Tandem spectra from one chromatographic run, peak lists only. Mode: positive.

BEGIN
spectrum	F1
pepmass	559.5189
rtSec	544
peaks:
195.1051=12.9;
216.9350=11.8;
217.1137=12.9;
225.0343=12.6;
233.1151=24.7;
235.1231=10.3;
250.7797=13.5;
257.1683=15.2;
271.2467=11.5;
278.2076=10.9;
288.0782=10.6;
302.1652=14.1;
307.1423=11.5;
317.6898=18.4;
323.1930=12.6;
463.3728=10.9;
557.4498=13.5;
559.5191=100.0
END

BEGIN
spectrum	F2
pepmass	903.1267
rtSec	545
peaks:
226.9537=34.8;
335.2190=6.7;
362.9297=27.2;
371.2541=6.8;
420.8801=7.8;
430.9136=7.7;
498.9157=17.4;
559.5217=8.8;
560.5219=10.8;
659.5074=7.3;
721.0153=6.9;
760.5429=7.0;
857.2272=8.0;
899.7565=12.0;
900.6201=8.0;
900.6697=9.2;
900.8226=6.9;
903.1273=100.0
END

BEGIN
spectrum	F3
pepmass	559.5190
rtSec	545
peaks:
109.8519=13.9;
158.9625=12.2;
163.1144=14.4;
233.1131=13.9;
255.1260=16.4;
260.1306=10.8;
261.1001=12.5;
263.1831=13.9;
271.2804=12.7;
305.2227=9.8;
359.1624=10.5;
363.1758=11.5;
366.1339=10.0;
409.4664=10.3;
492.0301=11.0;
493.2218=10.0;
500.1574=11.5;
559.5211=100.0
END

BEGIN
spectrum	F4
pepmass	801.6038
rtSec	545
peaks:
226.9506=21.8;
265.9633=10.0;
365.1345=7.3;
545.8595=5.3;
583.3619=5.3;
727.5097=7.8;
731.5188=5.2;
780.1874=5.5;
781.2191=9.4;
785.2204=5.7;
786.5472=5.6;
797.6010=5.5;
798.1856=7.3;
798.6152=7.3;
799.5015=6.8;
799.5711=8.7;
799.6234=13.2;
801.6071=100.0
END

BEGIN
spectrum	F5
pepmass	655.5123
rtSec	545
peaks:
90.9802=16.4;
165.0988=18.7;
225.1006=15.8;
257.0735=15.5;
271.0577=14.7;
298.9738=16.7;
317.9036=15.8;
333.9532=15.5;
375.2188=15.8;
406.7348=16.7;
599.5138=17.2;
621.4804=18.4;
629.0949=17.5;
635.6840=17.8;
653.4432=21.0;
653.5280=18.1;
653.7579=15.2;
655.5139=100.0
END

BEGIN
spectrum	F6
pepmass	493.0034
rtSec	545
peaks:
177.0402=14.8;
182.9816=13.0;
246.2508=21.9;
318.8012=13.3;
335.1790=13.7;
341.0365=13.3;
347.1783=13.3;
355.1563=15.2;
357.1528=22.6;
407.1359=14.4;
429.2146=13.0;
472.3768=13.0;
489.2639=21.1;
490.2937=15.6;
490.3906=22.2;
491.2982=14.4;
491.3940=12.6;
493.0060=100.0
END

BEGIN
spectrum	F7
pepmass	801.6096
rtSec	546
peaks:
158.9607=12.8;
171.9415=7.8;
226.9532=25.7;
545.3491=20.4;
547.3602=8.4;
727.5113=8.5;
756.4780=9.1;
775.5367=9.8;
780.1819=9.7;
780.5085=12.4;
781.5179=10.9;
794.0423=8.0;
797.9977=8.0;
798.1984=9.3;
799.5186=19.0;
799.5610=10.7;
799.6042=13.8;
801.6029=100.0
END

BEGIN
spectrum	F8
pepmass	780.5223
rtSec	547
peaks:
226.9509=100.0;
255.0652=28.9;
265.9655=22.7;
498.8855=21.5;
597.8877=21.5;
647.5753=24.6;
702.9106=20.8;
727.4519=24.6;
727.5121=35.4;
727.9990=45.8;
729.0079=28.5;
729.9695=27.7;
744.4879=20.8;
751.7217=22.3;
764.9957=23.8;
768.9828=21.9;
777.5958=32.3;
778.5717=56.2
END

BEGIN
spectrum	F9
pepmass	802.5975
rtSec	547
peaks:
226.9517=60.5;
362.9232=19.4;
430.9166=24.8;
498.9015=19.4;
516.3231=17.6;
727.5029=19.1;
780.5142=20.8;
783.5150=20.8;
785.4736=19.8;
798.5400=34.7;
798.8267=18.9;
799.1713=20.3;
799.5596=32.7;
800.5070=33.8;
800.6126=28.5;
800.8466=18.6;
801.0167=21.3;
802.5923=100.0
END

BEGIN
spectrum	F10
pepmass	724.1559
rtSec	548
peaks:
225.7886=18.6;
226.9486=41.5;
397.2898=18.6;
680.6935=26.5;
684.7053=19.3;
685.4427=26.0;
719.9636=24.7;
720.4862=21.9;
721.1218=18.3;
721.4718=46.1;
721.5103=36.3;
721.5635=28.1;
722.5739=24.0;
724.1524=100.0
END

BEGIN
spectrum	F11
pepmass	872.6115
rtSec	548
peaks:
226.9488=27.5;
265.9619=20.8;
362.9320=27.5;
372.6971=9.9;
401.9400=21.4;
430.9101=14.2;
559.5094=15.1;
827.5328=15.1;
830.5867=10.0;
841.5954=15.1;
846.2175=10.0;
868.6475=12.6;
869.5987=26.8;
869.6461=19.2;
870.6224=18.5;
870.6583=19.7;
870.8804=11.4;
872.6107=100.0
END

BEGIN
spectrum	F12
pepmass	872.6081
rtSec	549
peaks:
129.9851=9.9;
158.9619=9.7;
226.9499=31.2;
265.9662=11.1;
401.9378=11.8;
430.9101=11.5;
498.8924=10.9;
524.3538=9.6;
605.8843=9.7;
634.8677=11.6;
828.1915=11.8;
828.8928=10.9;
836.3521=8.5;
837.2898=8.5;
868.6317=12.8;
869.6321=21.2;
870.6187=11.1;
872.6131=100.0
END

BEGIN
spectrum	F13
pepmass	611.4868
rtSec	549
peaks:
149.1336=8.5;
155.0682=8.4;
237.1366=7.6;
267.1474=10.4;
289.1455=7.2;
329.2180=7.4;
430.2806=7.7;
505.3677=10.0;
588.6306=10.8;
589.3931=8.4;
590.0643=7.9;
608.3936=9.2;
609.0842=8.4;
609.4058=77.0;
609.4982=15.4;
609.7434=100.0;
609.9614=9.3;
611.4833=65.6
END

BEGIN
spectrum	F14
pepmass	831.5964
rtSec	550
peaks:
226.9538=46.9;
261.1055=22.2;
329.2590=16.5;
529.2922=18.4;
559.3808=27.1;
709.9808=16.0;
728.7112=16.0;
783.5076=27.4;
813.5311=22.2;
827.5353=17.1;
827.6213=55.3;
828.6110=55.3;
829.0588=19.8;
829.1943=21.1;
829.5805=24.4;
829.8946=23.0;
830.0325=32.3;
831.6013=100.0
END

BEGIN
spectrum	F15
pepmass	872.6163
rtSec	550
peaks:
226.9541=34.6;
227.9709=8.3;
294.9396=11.1;
362.9305=14.1;
401.9353=10.3;
430.9140=9.4;
477.2863=9.1;
660.3198=8.3;
785.1091=8.3;
801.5082=9.1;
846.9172=16.4;
855.1851=8.6;
868.6307=9.7;
869.5944=8.4;
869.6569=14.7;
870.6301=10.9;
870.7604=10.3;
872.6177=100.0
END

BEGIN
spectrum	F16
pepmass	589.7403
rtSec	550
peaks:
109.1174=8.8;
235.2093=11.7;
250.1763=9.9;
251.1131=11.3;
305.2088=10.1;
317.9072=8.8;
347.2117=10.7;
348.2351=9.9;
365.1301=9.4;
459.4362=8.8;
519.3726=9.0;
526.0694=10.3;
574.1674=8.8;
586.6422=9.7;
587.3727=12.1;
587.4263=12.1;
587.4796=17.3;
589.7413=100.0
END

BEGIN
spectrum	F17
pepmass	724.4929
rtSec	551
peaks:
226.9527=63.2;
265.9604=35.7;
397.2649=36.8;
469.2953=35.7;
685.4435=67.0;
686.4338=51.1;
689.4957=51.1;
702.1318=57.1;
707.1345=38.5;
720.5481=39.0;
721.4906=78.0;
721.5350=85.7;
721.5734=56.6;
721.8109=46.2;
721.9764=58.8;
722.5845=52.2;
722.5970=46.7;
724.4983=100.0
END

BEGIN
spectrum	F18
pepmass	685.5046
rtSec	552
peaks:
126.0896=6.4;
265.9510=5.9;
269.3376=6.4;
271.1486=6.1;
361.2367=6.9;
362.9436=6.8;
399.2131=7.6;
400.2308=6.5;
401.0229=6.8;
401.2314=100.0;
402.2332=41.2;
402.2862=6.0;
403.2429=13.2;
661.7595=9.8;
681.5248=6.2;
683.4083=7.7;
683.5175=12.3;
685.5046=27.2
END

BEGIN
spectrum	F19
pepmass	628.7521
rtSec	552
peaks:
226.9595=16.1;
317.1730=100.0;
318.1755=37.9;
345.2028=23.0;
347.2200=53.1;
365.1315=22.1;
375.2520=17.0;
514.3528=14.9;
529.0273=15.5;
589.4274=15.5;
604.1855=15.5;
604.7184=17.8;
609.4044=21.5;
610.0782=26.7;
616.8965=17.0;
625.4885=33.9;
626.4893=24.4;
626.9037=16.1
END

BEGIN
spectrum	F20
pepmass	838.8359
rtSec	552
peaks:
158.9690=21.1;
226.9519=100.0;
265.9638=45.8;
287.1340=17.5;
294.9397=20.3;
362.9277=47.9;
430.9164=76.4;
431.9132=18.1;
469.9203=19.2;
498.8925=30.1;
566.8917=30.4;
786.8739=16.7;
801.5719=24.9;
803.5726=23.6;
806.5428=18.1;
813.2043=21.4;
835.5138=24.4;
836.5626=24.7
END

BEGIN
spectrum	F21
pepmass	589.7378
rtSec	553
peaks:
129.9866=5.3;
181.0809=6.5;
262.1663=7.1;
278.1803=6.1;
283.1373=5.8;
315.0750=5.6;
315.2233=5.7;
317.9138=6.0;
333.1989=9.2;
431.3485=5.3;
456.8539=6.1;
521.4125=5.3;
525.4059=5.4;
586.9080=6.4;
587.4123=6.0;
587.4659=7.4;
588.1371=5.3;
589.7373=100.0
END

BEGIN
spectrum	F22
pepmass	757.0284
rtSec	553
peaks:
226.9518=29.6;
265.9632=22.1;
362.9191=11.8;
661.6191=11.4;
689.5225=11.4;
709.7406=12.1;
718.4713=11.1;
727.5047=54.6;
728.5073=17.5;
735.9472=11.1;
736.1497=26.1;
736.4843=12.0;
736.8264=12.9;
738.8199=11.1;
753.5548=22.1;
754.4973=26.4;
755.5221=59.1;
757.0304=100.0
END

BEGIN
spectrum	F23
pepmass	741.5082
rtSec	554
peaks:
158.9631=15.4;
226.9466=24.1;
265.9587=39.1;
362.9245=13.6;
401.9351=20.0;
430.9230=18.6;
469.9249=19.6;
470.9282=13.4;
498.9098=12.8;
537.9197=18.4;
643.9188=13.0;
738.1336=16.8;
738.5911=15.6;
739.4503=20.2;
739.5052=45.3;
739.5403=13.0;
739.8175=28.3;
741.5071=100.0
END

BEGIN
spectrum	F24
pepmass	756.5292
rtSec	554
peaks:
226.9515=17.3;
467.6711=6.4;
720.0189=7.2;
720.3604=6.9;
727.5013=7.2;
727.9926=9.8;
736.1575=7.6;
736.4948=20.0;
736.8448=8.9;
737.1709=7.3;
739.1412=5.9;
741.2277=8.3;
753.2684=8.6;
753.5587=9.8;
754.1585=7.3;
754.5072=12.9;
754.8110=13.3;
756.5282=100.0
END

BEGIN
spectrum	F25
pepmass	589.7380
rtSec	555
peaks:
187.7727=6.1;
216.9212=6.7;
226.9579=11.6;
260.2383=6.1;
322.9637=6.7;
357.1886=6.2;
385.2479=7.3;
428.3066=6.9;
456.9905=7.1;
566.0265=7.6;
581.4586=6.5;
582.8836=6.7;
586.3961=8.2;
587.1401=6.7;
587.4690=16.4;
587.5655=10.8;
587.9176=12.4;
589.7393=100.0
END

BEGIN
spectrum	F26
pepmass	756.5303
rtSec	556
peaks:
226.9566=3.7;
265.9673=4.7;
708.4576=7.8;
719.4871=4.9;
736.5001=5.3;
736.5402=3.6;
736.8392=4.4;
740.9807=5.1;
752.4680=3.8;
753.4881=5.0;
753.5370=4.8;
753.6015=6.2;
754.1607=6.8;
754.4927=7.1;
754.5726=4.8;
754.8161=4.2;
754.9999=3.7;
756.5292=100.0
END

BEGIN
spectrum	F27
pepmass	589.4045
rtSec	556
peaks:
64.0906=11.1;
123.1183=11.3;
129.9842=11.9;
184.8877=13.3;
197.9976=11.3;
227.9552=10.4;
262.1447=14.8;
275.1659=27.7;
303.1907=12.8;
315.2151=11.1;
327.2741=10.8;
365.1283=15.5;
489.4209=11.3;
519.3937=14.8;
587.0787=10.4;
587.4637=15.3;
587.5499=13.1;
589.4077=100.0
END

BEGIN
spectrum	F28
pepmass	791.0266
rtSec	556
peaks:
226.9519=37.7;
294.9466=18.9;
362.9154=20.8;
756.5292=100.0;
757.0346=54.4;
757.5389=62.0;
763.8676=16.2;
769.1633=17.2;
769.8424=21.1;
774.2405=16.4;
776.5107=15.7;
787.5798=18.9;
787.8455=16.7;
788.0735=25.7;
788.5173=24.8;
788.5662=18.4;
788.5852=33.8;
789.0946=23.3
END

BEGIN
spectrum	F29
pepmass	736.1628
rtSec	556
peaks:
158.9655=31.6;
226.9493=100.0;
265.9685=43.9;
294.9425=28.3;
362.9242=39.3;
430.9169=27.4;
487.3291=27.0;
633.4962=26.6;
634.8712=32.1;
667.4821=30.8;
711.1265=26.6;
733.4919=30.8;
733.5641=45.6;
734.0015=47.7;
734.1710=34.2;
734.5181=43.5;
734.5652=40.9;
736.1594=50.2
END

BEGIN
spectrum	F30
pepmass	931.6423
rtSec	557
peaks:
265.9633=11.4;
362.9307=20.3;
430.9208=16.3;
498.8953=17.4;
563.8252=16.7;
702.8307=11.7;
754.1489=11.7;
780.8778=14.0;
846.2274=12.1;
852.1031=12.1;
903.5018=11.4;
908.9432=11.7;
928.6595=18.0;
928.6967=20.6;
929.6650=44.3;
929.9141=11.7;
930.0900=11.7;
931.6555=100.0
END

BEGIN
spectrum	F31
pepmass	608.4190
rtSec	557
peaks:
129.9879=9.5;
135.0069=9.0;
140.8474=9.0;
184.9796=8.6;
200.9506=8.6;
221.9752=8.4;
223.1025=9.3;
226.9488=13.4;
267.1620=9.7;
321.1870=13.2;
365.1441=9.9;
458.3015=11.2;
495.3157=9.0;
512.5368=8.6;
589.3983=18.7;
590.0599=11.2;
605.4634=12.1;
608.4200=100.0
END

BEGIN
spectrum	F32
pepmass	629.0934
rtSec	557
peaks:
158.9679=8.5;
226.9505=11.8;
289.1389=13.1;
317.1719=42.1;
318.1755=15.7;
341.0538=8.1;
347.2198=13.0;
524.3495=9.1;
563.4398=9.7;
586.4301=11.4;
608.9359=8.7;
609.0585=9.0;
610.0895=8.2;
616.4026=8.1;
625.7092=9.6;
627.4135=17.0;
627.4485=18.4;
629.0942=100.0
END

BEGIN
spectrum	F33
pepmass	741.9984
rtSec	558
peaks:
129.9891=29.0;
155.1127=20.1;
158.9303=18.8;
226.9509=79.3;
265.9626=86.9;
401.9369=26.4;
469.9227=28.7;
485.2776=26.4;
707.4508=19.8;
720.1055=18.8;
722.1384=19.4;
723.4421=20.4;
738.5506=24.5;
739.5178=100.0;
739.5721=22.6;
739.8392=28.0;
739.8982=18.8;
740.1469=25.2
END

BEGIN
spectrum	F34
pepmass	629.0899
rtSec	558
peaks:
165.1004=7.9;
217.0825=8.1;
227.0247=8.1;
277.0274=8.5;
317.1152=15.0;
317.1727=100.0;
317.2310=11.8;
318.1721=24.5;
345.1998=9.8;
347.2191=10.6;
365.2874=7.8;
375.2432=9.9;
604.5454=8.1;
613.5407=7.9;
625.7472=8.8;
627.4296=7.8;
627.4950=13.5;
629.0930=75.3
END

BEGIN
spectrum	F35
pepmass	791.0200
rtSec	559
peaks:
226.9537=10.6;
362.9338=11.7;
438.3066=10.0;
755.5302=9.7;
756.5273=100.0;
757.0316=86.3;
757.4661=20.4;
757.5327=44.2;
758.0279=23.7;
758.5357=10.0;
761.0594=10.3;
765.8365=12.0;
769.1653=10.3;
773.8508=11.7;
787.5700=25.8;
788.5546=23.1;
788.5771=16.1;
788.5873=17.5
END

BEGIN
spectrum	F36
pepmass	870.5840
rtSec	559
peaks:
226.9483=72.5;
265.9598=33.1;
305.8743=27.1;
310.0164=26.7;
362.9192=42.8;
498.8909=38.5;
751.9747=27.5;
753.2294=29.7;
814.5322=31.8;
825.9338=29.7;
866.6635=51.7;
867.6050=50.0;
867.6425=72.0;
867.6919=42.8;
868.0879=27.5;
868.5272=31.3;
868.6508=66.1;
870.5900=100.0
END

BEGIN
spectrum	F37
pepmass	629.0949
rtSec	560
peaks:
226.9547=6.8;
247.1059=4.4;
317.1739=44.1;
319.2312=4.4;
345.2098=7.7;
347.2201=8.9;
348.2253=5.7;
375.2948=4.1;
487.3380=4.7;
510.8279=4.2;
623.4881=4.3;
625.5137=6.2;
626.5120=7.6;
626.5693=5.1;
627.4124=6.6;
627.4603=7.1;
627.5177=4.4;
629.0954=100.0
END

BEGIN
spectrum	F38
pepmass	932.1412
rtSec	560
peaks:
226.9522=21.2;
265.9668=9.8;
267.1668=10.9;
306.8778=8.4;
430.9147=9.0;
792.5840=8.4;
795.6001=9.2;
866.6780=11.7;
867.6737=16.2;
875.8923=8.8;
897.1653=7.7;
910.2989=8.5;
927.6918=13.6;
928.6218=9.5;
928.6674=11.1;
928.7318=14.4;
929.6856=28.1;
932.1473=100.0
END

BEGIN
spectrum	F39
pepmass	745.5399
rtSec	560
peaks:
158.9627=21.6;
173.1545=33.6;
265.9654=41.5;
369.2482=18.3;
401.9302=17.8;
430.9166=26.0;
678.3857=17.8;
721.4791=31.3;
732.2109=18.8;
741.5165=22.9;
741.5737=19.3;
742.0143=32.6;
742.5161=28.2;
743.4780=23.9;
743.5462=100.0;
743.6503=19.6;
743.7495=19.6;
743.8448=48.9
END

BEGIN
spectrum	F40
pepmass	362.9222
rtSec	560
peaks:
51.9315=20.3;
83.9624=19.3;
90.9724=26.2;
106.0686=18.7;
158.9639=100.0;
184.8878=24.1;
204.0975=20.3;
226.9542=75.9;
243.0984=38.0;
247.1278=22.5;
307.1217=19.8;
317.2188=20.8;
318.2294=24.6;
319.2017=21.9;
321.1266=28.3;
358.7245=21.4;
361.1761=20.8;
361.2421=50.2
END

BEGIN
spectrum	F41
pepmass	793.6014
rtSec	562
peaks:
97.0392=6.5;
158.9650=8.1;
226.9537=16.0;
482.3076=6.0;
483.3102=6.3;
504.3459=7.2;
513.3079=7.8;
756.5323=91.1;
756.7049=7.5;
757.0335=100.0;
757.5379=48.6;
758.0353=26.3;
758.5361=11.7;
769.1699=5.8;
770.2244=6.7;
789.5270=6.2;
791.7399=5.9;
793.5988=59.6
END

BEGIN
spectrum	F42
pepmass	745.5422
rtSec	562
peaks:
116.1162=24.9;
158.9670=24.9;
173.1543=39.4;
214.1532=29.3;
226.9515=47.5;
265.9721=38.3;
304.9676=19.0;
313.1954=24.6;
337.1023=28.8;
338.1083=19.6;
431.2735=24.6;
709.3753=28.2;
725.1201=25.1;
725.1860=29.1;
741.5074=24.6;
743.5541=100.0;
743.8411=44.1;
745.5351=65.1
END

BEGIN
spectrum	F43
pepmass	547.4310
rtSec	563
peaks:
90.9702=12.3;
104.9897=14.0;
148.1128=13.4;
151.1093=12.0;
188.2198=14.3;
205.0811=12.9;
227.9576=12.9;
263.1587=100.0;
264.1719=12.6;
265.9503=12.6;
290.1231=13.1;
292.1997=12.9;
298.3504=12.6;
299.1545=14.6;
307.1765=12.6;
365.1471=12.0;
481.2583=13.1;
547.4377=24.9
END

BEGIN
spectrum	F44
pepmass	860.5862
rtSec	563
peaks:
129.9921=22.5;
158.9640=65.2;
165.0417=24.7;
184.8467=20.6;
226.9510=44.2;
362.9279=29.6;
410.1646=21.0;
445.2659=22.8;
792.5961=100.0;
793.6017=90.2;
831.2118=24.3;
846.2194=21.7;
848.4885=22.5;
857.6543=34.8;
858.2709=21.7;
858.5764=26.2;
858.6730=46.8;
858.9293=25.4
END

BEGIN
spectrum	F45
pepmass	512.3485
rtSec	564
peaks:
111.8549=25.5;
175.9561=20.6;
186.8827=28.3;
226.9512=36.4;
243.9357=21.2;
267.1158=22.8;
267.1548=23.9;
284.8499=21.7;
288.0101=27.7;
290.8077=21.7;
307.9054=23.9;
310.9801=22.8;
313.2989=23.9;
345.4002=42.4;
369.2357=22.8;
510.2774=20.6;
510.5384=27.7;
512.3533=100.0
END

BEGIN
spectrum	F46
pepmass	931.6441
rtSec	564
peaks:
209.1141=9.0;
226.9504=7.5;
267.2015=7.1;
269.1456=6.8;
447.9027=7.6;
757.0748=7.6;
792.5981=18.6;
793.6058=16.8;
829.3820=6.9;
866.6786=8.2;
909.9366=9.8;
927.6733=14.1;
927.7018=11.3;
928.6656=9.4;
929.1439=12.3;
929.6722=58.9;
929.7466=9.9;
931.6532=100.0
END

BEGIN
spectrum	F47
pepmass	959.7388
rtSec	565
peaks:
129.9895=12.6;
158.9641=16.2;
226.9545=18.7;
261.1696=7.2;
265.9622=14.5;
362.9413=13.8;
392.2426=6.8;
430.9139=11.6;
463.1413=8.6;
465.2534=8.2;
470.9411=7.0;
647.4238=7.0;
676.7903=7.7;
856.2167=6.7;
931.6531=12.8;
932.1580=12.1;
957.6884=6.8;
959.7323=100.0
END

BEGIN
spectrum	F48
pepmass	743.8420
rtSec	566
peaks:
158.9652=29.3;
197.9679=37.9;
243.1752=36.6;
252.8748=28.1;
265.9654=91.9;
362.9277=27.2;
401.9432=43.8;
429.2746=32.8;
430.2887=26.4;
469.9202=28.5;
487.3063=33.6;
683.7714=31.9;
724.8083=34.9;
725.2420=33.2;
740.1648=26.8;
740.8577=40.0;
741.5500=42.6;
743.8323=100.0
END

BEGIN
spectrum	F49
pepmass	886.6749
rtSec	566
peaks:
158.9634=22.2;
226.9529=100.0;
265.9705=29.0;
362.9261=23.9;
430.9186=21.3;
440.9550=23.2;
447.9012=21.9;
566.8788=28.4;
629.4447=19.4;
781.8162=19.0;
847.8293=19.7;
861.8818=26.4;
862.2247=26.1;
871.8055=20.3;
883.6168=46.8;
883.6337=31.6;
883.6693=67.4;
884.6243=34.5
END

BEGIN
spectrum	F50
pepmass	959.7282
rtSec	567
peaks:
107.8736=14.7;
128.1117=13.4;
129.9871=16.1;
158.9681=23.3;
226.9494=34.8;
263.1226=13.4;
265.9697=28.1;
430.9225=17.0;
435.9436=12.0;
544.8094=12.0;
647.4047=12.9;
719.4928=16.5;
802.5986=12.0;
915.1107=12.2;
955.6939=24.7;
957.3157=14.5;
957.6945=19.0;
959.7331=100.0
END

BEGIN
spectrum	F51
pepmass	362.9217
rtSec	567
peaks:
158.9626=70.2;
161.0193=30.6;
163.0290=41.3;
180.1023=30.6;
219.1005=29.8;
222.1812=28.1;
226.9496=100.0;
243.0989=65.3;
249.7557=33.1;
255.1521=28.1;
273.1117=32.2;
282.2103=47.9;
293.1749=42.1;
303.9426=39.7;
347.2231=33.1;
360.2338=37.2;
361.2065=65.3;
361.2591=33.1
END

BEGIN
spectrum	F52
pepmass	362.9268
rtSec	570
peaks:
64.0585=25.6;
100.9380=23.2;
100.9660=27.5;
141.0499=25.0;
158.9650=100.0;
159.0024=24.4;
206.9074=28.7;
211.0843=25.6;
223.0957=32.3;
226.9511=91.5;
227.9513=26.8;
243.1044=31.1;
252.1158=31.1;
277.1563=32.3;
298.9030=27.5;
313.1225=23.8;
321.1503=25.6;
360.3669=33.5
END

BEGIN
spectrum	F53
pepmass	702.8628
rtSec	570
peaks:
158.9634=74.9;
226.9508=100.0;
227.9556=12.2;
362.9300=27.3;
365.1373=15.8;
387.2520=13.9;
427.3064=20.1;
430.9212=17.5;
545.3622=12.4;
575.3695=14.1;
633.5807=12.9;
678.0929=15.3;
680.7934=19.4;
682.4340=15.3;
686.4398=15.8;
687.4456=12.9;
699.5318=14.8;
700.5408=13.6
END

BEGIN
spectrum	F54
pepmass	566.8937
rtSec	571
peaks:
90.9895=16.9;
129.9899=10.7;
152.0351=10.5;
158.9655=69.2;
185.9601=11.5;
189.8800=9.5;
226.9517=100.0;
227.0285=14.3;
282.2733=9.3;
287.0229=9.5;
293.9503=10.5;
309.3316=12.4;
310.3116=11.2;
311.3144=15.7;
362.9400=8.6;
424.2104=9.3;
432.4536=10.0;
446.3000=9.1
END

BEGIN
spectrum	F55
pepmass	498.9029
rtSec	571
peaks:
90.9781=8.7;
90.9952=14.1;
158.9654=100.0;
158.9877=11.0;
204.1004=6.7;
226.9526=21.0;
228.9531=9.8;
229.0494=8.5;
230.9252=8.5;
259.1654=7.8;
261.0994=10.5;
344.1421=9.8;
360.8140=9.8;
365.1405=8.3;
368.3584=8.9;
430.2565=6.7;
496.3389=7.4;
497.3362=9.4
END

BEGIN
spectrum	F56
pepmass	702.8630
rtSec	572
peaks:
126.9651=5.8;
158.9642=57.3;
159.9655=6.2;
224.9420=5.7;
226.9523=100.0;
227.0248=6.9;
265.9623=8.1;
294.9330=8.5;
324.8290=6.2;
361.2281=5.9;
362.9274=9.6;
384.2308=6.9;
430.9165=6.5;
495.8030=6.0;
629.1166=7.2;
672.4811=6.0;
680.7833=10.5;
700.1343=6.4
END

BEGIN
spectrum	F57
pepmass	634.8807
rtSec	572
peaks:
89.0950=11.4;
91.0008=8.6;
120.0857=9.1;
158.9621=55.4;
164.9221=7.7;
203.8618=8.1;
223.0967=7.7;
226.9527=100.0;
279.1772=7.7;
291.1681=7.7;
294.9429=14.6;
329.1981=8.4;
362.9607=7.9;
371.2532=8.1;
430.9110=11.7;
524.8691=11.7;
603.4314=7.9;
619.1758=11.0
END

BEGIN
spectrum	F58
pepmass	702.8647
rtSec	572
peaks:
90.9901=11.3;
100.9021=6.8;
104.1071=6.8;
130.0527=6.7;
133.0886=7.0;
158.9636=57.2;
191.0345=7.3;
226.9518=100.0;
249.8821=6.4;
294.9360=8.5;
295.9390=6.4;
362.9244=16.4;
362.9876=7.3;
365.1315=7.3;
562.8458=7.2;
608.3743=6.6;
671.9911=6.7;
698.9531=7.3
END

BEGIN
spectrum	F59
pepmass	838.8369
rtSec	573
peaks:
75.9384=5.8;
158.9631=52.4;
158.9998=5.8;
226.9517=100.0;
265.9647=6.3;
294.9400=7.0;
311.1760=5.5;
362.9285=30.7;
427.3063=5.9;
430.9144=18.2;
431.8996=7.4;
566.8887=6.7;
757.0068=9.1;
803.0766=8.4;
814.5485=8.3;
816.8713=6.1;
834.5797=6.6;
835.5906=6.1
END

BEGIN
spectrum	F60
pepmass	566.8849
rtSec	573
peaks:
90.9762=10.8;
129.9893=15.7;
158.9634=56.2;
159.9623=11.1;
226.9512=100.0;
227.9612=15.2;
243.0951=9.2;
270.2445=9.2;
272.1537=11.1;
295.1571=9.2;
310.3096=13.5;
318.8593=10.8;
362.9147=10.4;
365.1427=10.6;
427.8573=11.8;
564.6636=10.6;
565.0511=12.0;
565.3773=10.8
END

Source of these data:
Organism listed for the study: Homo sapiens
Acquired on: maXis
Study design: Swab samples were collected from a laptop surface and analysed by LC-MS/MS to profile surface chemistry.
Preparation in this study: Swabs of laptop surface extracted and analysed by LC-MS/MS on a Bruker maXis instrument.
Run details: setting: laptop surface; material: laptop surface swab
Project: laptop v3
